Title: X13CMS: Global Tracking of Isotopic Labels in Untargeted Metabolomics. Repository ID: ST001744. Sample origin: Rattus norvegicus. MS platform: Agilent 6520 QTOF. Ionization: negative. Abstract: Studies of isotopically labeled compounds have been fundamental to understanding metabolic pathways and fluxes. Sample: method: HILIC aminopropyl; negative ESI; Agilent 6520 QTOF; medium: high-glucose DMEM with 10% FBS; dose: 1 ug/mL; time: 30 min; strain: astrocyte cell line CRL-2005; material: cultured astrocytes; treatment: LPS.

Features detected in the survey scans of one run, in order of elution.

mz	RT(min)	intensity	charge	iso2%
731.552	20.56	3.8e3	-	-
852.420	20.56	2.9e3	-	-
1084.332	20.56	2.5e3	-	-
823.439	20.59	2.5e3	-	-
791.471	20.61	4.9e3	-	-
735.537	20.61	2.7e3	-	-
732.542	20.64	4.2e3	-	-
707.487	20.64	3.7e3	-	-
134.899	20.64	3.1e3	-	-
850.453	20.65	3.6e3	-	-
851.443	20.65	2.8e3	-	-
797.417	20.67	2.8e3	-	-
885.353	20.67	2.4e3	-	-
822.453	20.68	3.1e3	-	-
881.398	20.68	2.8e3	-	-
967.366	20.68	2.5e3	-	-
675.574	20.70	3.6e3	-	-
676.517	20.73	6.3e3	-	-
706.556	20.73	2.4e3	-	-
734.464	20.75	5.0e3	1	-
797.421	20.76	3.0e3	-	-
853.381	20.76	2.8e3	-	-
705.562	20.76	2.6e3	-	-
679.501	20.78	3.7e3	-	-
619.544	20.80	6.8e3	-	-
674.561	20.80	3.5e3	-	-
966.363	20.80	2.6e3	-	-
972.290	20.81	3.5e3	-	-
912.348	20.81	3.5e3	-	-
883.363	20.81	3.3e3	-	-
907.423	20.81	2.6e3	-	-
826.398	20.81	2.5e3	-	-
503.631	20.83	2.5e3	-	-
186.037	20.84	9.0e3	-	-
74.962	20.84	2.9e3	-	-
768.435	20.84	2.5e3	-	-
798.413	20.86	1.0e4	1	-
680.499	20.86	5.3e3	-	-
1030.250	20.87	3.2e3	-	-
134.902	20.87	2.9e3	-	-
822.433	20.87	2.7e3	-	-
786.569	20.87	2.6e3	1	-
880.437	20.87	2.6e3	-	-
675.555	20.87	2.6e3	-	-
914.333	20.87	2.6e3	-	-
250.833	20.89	2.4e3	-	-
970.295	20.90	4.3e3	-	-
910.373	20.90	3.0e3	-	-
884.355	20.90	2.8e3	-	-
740.454	20.90	2.7e3	-	-
1026.279	20.90	2.6e3	-	-
706.485	20.92	3.9e3	-	-
705.485	20.92	2.8e3	-	-
36.967	20.93	1.2e4	-	-
737.460	20.93	4.1e3	-	-
709.479	20.93	2.7e3	-	-
821.461	20.93	2.6e3	-	-
968.304	20.95	3.5e3	-	-
823.407	20.95	3.4e3	-	-
622.540	20.97	6.2e3	-	-
735.468	20.97	3.9e3	-	-
713.033	20.97	3.6e3	-	-
556.594	20.98	5.3e3	-	-
852.387	20.98	3.8e3	-	-
825.399	20.98	3.3e3	-	-
883.359	20.98	3.1e3	-	-
767.436	20.98	3.1e3	-	-
861.486	21.00	7.8e3	-	-
513.737	21.00	5.6e3	-	-
621.541	21.00	5.0e3	-	-
509.742	21.00	2.9e3	-	-
569.698	21.01	3.7e3	-	-
824.401	21.01	3.6e3	-	-
335.868	21.01	3.1e3	-	-
856.375	21.01	2.5e3	-	-
734.470	21.03	4.8e3	-	-
841.500	21.03	3.6e3	-	-
708.481	21.03	3.5e3	-	-
451.784	21.03	3.4e3	-	-
764.441	21.03	3.3e3	-	-
704.543	21.03	2.6e3	-	-
96.969	21.05	1.0e4	-	-
397.820	21.05	3.8e3	-	-
650.521	21.06	5.8e3	-	-
277.910	21.06	5.6e3	-	-
511.740	21.06	5.5e3	-	-
707.483	21.06	4.0e3	-	-
515.734	21.06	3.4e3	-	-
219.951	21.08	7.4e3	-	-
687.612	21.08	4.9e3	-	-
799.970	21.08	2.4e3	-	-
395.823	21.09	5.7e3	-	-
221.948	21.09	5.5e3	-	-
867.477	21.09	4.5e3	-	-
683.056	21.09	2.7e3	-	-
969.312	21.09	2.5e3	-	-
865.480	21.11	7.4e3	-	-
279.907	21.11	5.4e3	-	-
455.778	21.11	5.1e3	-	-
793.445	21.11	4.8e3	-	-
689.608	21.11	4.6e3	-	-
393.826	21.11	3.7e3	-	-
674.511	21.11	3.1e3	-	-
684.056	21.11	2.8e3	-	-
691.607	21.11	2.7e3	-	-
863.483	21.12	9.2e3	-	-
629.653	21.12	6.6e3	-	-
795.427	21.12	5.0e3	-	-
571.695	21.12	4.2e3	-	-
337.865	21.12	3.8e3	-	-
592.562	21.12	3.8e3	-	-
685.614	21.12	3.7e3	-	-
624.099	21.12	3.1e3	-	-
910.351	21.12	3.0e3	1	-
859.489	21.14	4.3e3	-	-
646.528	21.14	3.9e3	-	-
854.377	21.14	3.8e3	1	-
625.097	21.14	3.2e3	-	-
678.502	21.15	8.1e3	-	-
627.655	21.15	5.4e3	-	-
631.650	21.15	5.0e3	-	-
107.045	21.15	3.5e3	-	-
712.036	21.15	3.4e3	-	-
633.647	21.15	2.8e3	-	-
714.033	21.15	2.7e3	-	-
457.776	21.15	2.5e3	-	-
745.570	21.15	2.4e3	-	-
766.437	21.17	4.0e3	-	-
765.439	21.17	4.0e3	-	-
839.504	21.17	3.0e3	-	-
134.900	21.17	2.7e3	-	-
453.781	21.18	6.1e3	-	-
176.011	21.18	3.0e3	-	-
573.692	21.18	2.8e3	-	-
711.038	21.18	2.8e3	-	-
616.550	21.20	5.3e3	-	-
912.336	21.20	3.6e3	-	-
626.096	21.20	2.7e3	-	-
682.059	21.20	2.6e3	-	-
800.410	21.22	5.3e3	-	-
617.549	21.22	4.3e3	-	-
738.457	21.23	5.2e3	-	-
390.708	21.23	3.3e3	-	-
843.498	21.23	2.9e3	-	-
1026.265	21.23	2.6e3	-	-
624.538	21.23	2.6e3	-	-
676.507	21.25	7.2e3	-	-
649.523	21.25	6.2e3	-	-
214.835	21.25	3.0e3	-	-
232.892	21.25	2.8e3	-	-
674.580	21.25	2.5e3	-	-
132.920	21.25	2.4e3	-	-
591.564	21.26	5.4e3	-	-
1028.257	21.26	3.1e3	-	-
682.498	21.26	2.8e3	-	-
881.373	21.26	2.7e3	-	-
648.526	21.28	6.3e3	-	-
564.582	21.30	1.2e4	-	-
620.543	21.30	1.1e4	-	-
506.623	21.30	1.0e4	-	-
498.635	21.30	7.6e3	-	-
790.436	21.30	6.7e3	-	-
647.528	21.30	5.2e3	-	-
588.569	21.30	4.2e3	-	-
736.462	21.31	6.5e3	-	-
448.665	21.31	6.5e3	-	-
440.677	21.33	8.8e3	-	-
784.509	21.33	2.5e3	-	-
590.565	21.34	6.2e3	-	-
651.520	21.34	3.5e3	1	-
508.621	21.34	3.5e3	-	-
154.880	21.36	1.3e4	-	-
618.546	21.36	1.2e4	-	-
589.567	21.36	6.0e3	-	-
324.761	21.37	1.3e4	-	-
593.561	21.37	2.5e3	-	-
382.719	21.39	7.7e3	-	-
503.629	21.39	3.1e3	-	-
674.521	21.39	3.0e3	-	-
786.505	21.39	2.7e3	-	-
566.579	21.40	4.9e3	-	-
677.506	21.40	4.1e3	-	-
559.592	21.40	2.7e3	-	-
388.710	21.42	9.2e3	-	-
330.752	21.42	9.1e3	-	-
789.476	21.42	4.8e3	-	-
787.474	21.42	3.6e3	1	-
501.637	21.42	2.9e3	-	-
274.791	21.44	2.8e3	-	-
332.749	21.44	2.6e3	-	-
802.411	21.45	2.4e3	-	-
223.031	21.53	9.9e3	-	-
808.396	21.53	6.6e3	-	-
598.550	21.53	2.9e3	-	-
627.531	21.53	2.7e3	-	-
626.532	21.53	2.6e3	-	-
805.431	21.53	2.5e3	-	-
656.508	21.53	2.5e3	-	-
810.393	21.55	8.4e3	-	-
812.391	21.55	8.1e3	-	-
